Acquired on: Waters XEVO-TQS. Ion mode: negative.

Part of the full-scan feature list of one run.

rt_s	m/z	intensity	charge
427	197.244	2.1e6	-
427	201.086	2.0e6	-
430	196.668	2.1e6	-
430	241.098	2.0e6	-
430	59.402	1.8e6	-
430	128.165	1.8e6	-
430	264.913	1.7e6	-
432	217.155	2.3e6	-
432	265.105	1.9e6	-
435	97.049	4.7e6	-
435	164.529	3.3e6	-
435	121.058	2.7e6	-
435	240.842	2.7e6	-
435	240.650	2.4e6	-
435	240.970	2.3e6	-
435	96.537	2.2e6	-
435	292.697	2.0e6	-
435	234.824	1.9e6	-
437	165.106	6.6e6	-
437	96.985	4.2e6	-
437	96.921	3.3e6	-
437	96.857	3.1e6	-
437	96.601	3.1e6	-
437	96.729	3.0e6	-
437	96.793	3.0e6	-
437	217.091	2.9e6	-
437	97.241	2.9e6	-
437	97.113	2.9e6	-
437	116.961	1.9e6	-
437	96.665	1.9e6	-
437	134.951	1.8e6	-
440	164.786	6.8e6	-
440	164.850	5.4e6	-
440	164.722	4.9e6	-
440	217.027	4.2e6	-
440	194.748	3.8e6	-
440	164.593	3.6e6	-
440	217.219	2.8e6	-
440	136.936	2.4e6	-
440	240.586	2.4e6	-
440	241.162	2.3e6	-
440	97.177	2.3e6	-
440	194.491	1.9e6	-
440	120.930	1.9e6	-
440	241.034	1.9e6	-
440	157.039	1.7e6	-
443	195.004	3.5e6	-
443	120.546	2.0e6	-
445	216.771	3.2e6	-
445	217.283	3.0e6	-
445	120.738	1.9e6	-
445	449.661	1.8e6	-
448	165.362	2.8e6	-
451	165.298	4.1e6	-
451	216.899	3.3e6	-
451	286.615	2.0e6	-
451	114.656	1.9e6	-
456	137.128	2.4e6	-
456	164.465	2.3e6	-
459	119.265	2.5e6	-
459	118.689	1.8e6	-
461	233.096	2.7e6	-
461	118.625	2.0e6	-
461	174.709	2.0e6	-
461	286.679	1.9e6	-
464	154.606	2.7e6	-
464	236.809	1.7e6	-
469	216.514	2.6e6	-
472	232.455	1.9e6	-
474	216.835	3.8e6	-
474	216.642	2.5e6	-
474	217.347	1.7e6	-
477	174.965	1.9e6	-
480	232.647	2.8e6	-
480	233.224	1.8e6	-
480	292.633	1.8e6	-
480	233.288	1.8e6	-
480	136.680	1.7e6	-
482	208.832	2.1e6	-
485	224.645	2.6e6	-
485	232.519	2.1e6	-
485	251.085	1.8e6	-
487	197.180	2.8e6	-
487	118.881	2.5e6	-
487	216.578	2.2e6	-
487	224.901	2.0e6	-
490	196.796	3.0e6	-
490	196.860	2.9e6	-
490	128.101	2.5e6	-
490	286.935	2.3e6	-
490	150.573	1.8e6	-
493	196.924	2.9e6	-
493	154.670	2.7e6	-
495	194.876	3.8e6	-
495	293.017	2.5e6	-
495	208.960	2.0e6	-
495	286.551	2.0e6	-
498	137.000	1.8e6	-
501	173.236	3.4e6	-
501	140.713	2.1e6	-
501	116.704	2.0e6	-
501	211.073	1.7e6	-
503	154.990	3.2e6	-
503	286.679	1.9e6	-
503	127.845	1.9e6	-
506	286.871	2.1e6	-
506	254.606	1.9e6	-
509	196.604	3.1e6	-
509	232.967	3.1e6	-
509	196.540	2.5e6	-
511	194.812	4.2e6	-
511	195.068	2.8e6	-
511	224.837	1.8e6	-
514	293.209	2.2e6	-
514	197.244	2.1e6	-
514	208.512	2.1e6	-
516	154.478	2.8e6	-
516	196.988	2.6e6	-
516	292.889	2.1e6	-
516	272.915	1.8e6	-
516	141.161	1.7e6	-
519	172.788	5.9e6	-
519	172.724	5.2e6	-
519	94.552	4.4e6	-
519	154.798	4.0e6	-
519	155.054	3.4e6	-
519	197.116	3.0e6	-
519	116.833	2.5e6	-
519	116.897	2.3e6	-
522	173.172	4.5e6	-
524	173.108	6.9e6	-
524	172.916	6.7e6	-
524	172.980	6.0e6	-
524	172.852	5.6e6	-
524	94.616	5.5e6	-
524	173.300	3.5e6	-
524	155.118	2.3e6	-
524	292.953	2.2e6	-
527	154.862	3.9e6	-
527	154.734	3.5e6	-
527	154.542	2.7e6	-
527	116.961	2.6e6	-
527	196.668	2.2e6	-
527	155.246	2.0e6	-
527	174.837	1.7e6	-
530	197.052	2.4e6	-
530	208.768	2.1e6	-
530	283.542	2.0e6	-
532	232.839	3.0e6	-
532	94.488	2.9e6	-
532	209.216	2.2e6	-
532	197.308	1.8e6	-
532	208.576	1.8e6	-
532	211.009	1.7e6	-
532	286.423	1.7e6	-
535	232.775	3.3e6	-
535	155.182	3.2e6	-
535	256.911	1.9e6	-
535	250.573	1.9e6	-
535	120.866	1.7e6	-
538	172.660	5.5e6	-
538	119.201	3.0e6	-
538	194.940	2.4e6	-
538	174.773	1.8e6	-
538	252.941	1.7e6	-
540	172.596	5.2e6	-
540	172.468	4.6e6	-
540	233.031	3.9e6	-
540	194.684	3.3e6	-
540	194.555	3.3e6	-
540	195.004	3.1e6	-
540	195.068	2.9e6	-
540	232.711	2.8e6	-
540	194.491	2.4e6	-
540	116.769	2.1e6	-
543	172.532	3.9e6	-
543	154.926	3.3e6	-
543	195.196	2.6e6	-
543	292.825	2.2e6	-
543	292.505	1.9e6	-
543	117.089	1.8e6	-
545	196.732	2.5e6	-
545	286.807	2.5e6	-
545	195.132	2.2e6	-
545	172.404	2.0e6	-
545	196.540	1.9e6	-
545	209.152	1.9e6	-
545	257.039	1.7e6	-
548	94.808	6.9e6	-
548	208.896	2.1e6	-
548	116.576	1.8e6	-
548	286.487	1.7e6	-
548	257.167	1.7e6	-
551	94.936	8.9e6	-
551	95.128	6.9e6	-
551	94.872	6.7e6	-
551	94.744	6.2e6	-
551	232.903	3.4e6	-
551	208.704	2.9e6	-
551	232.583	2.6e6	-
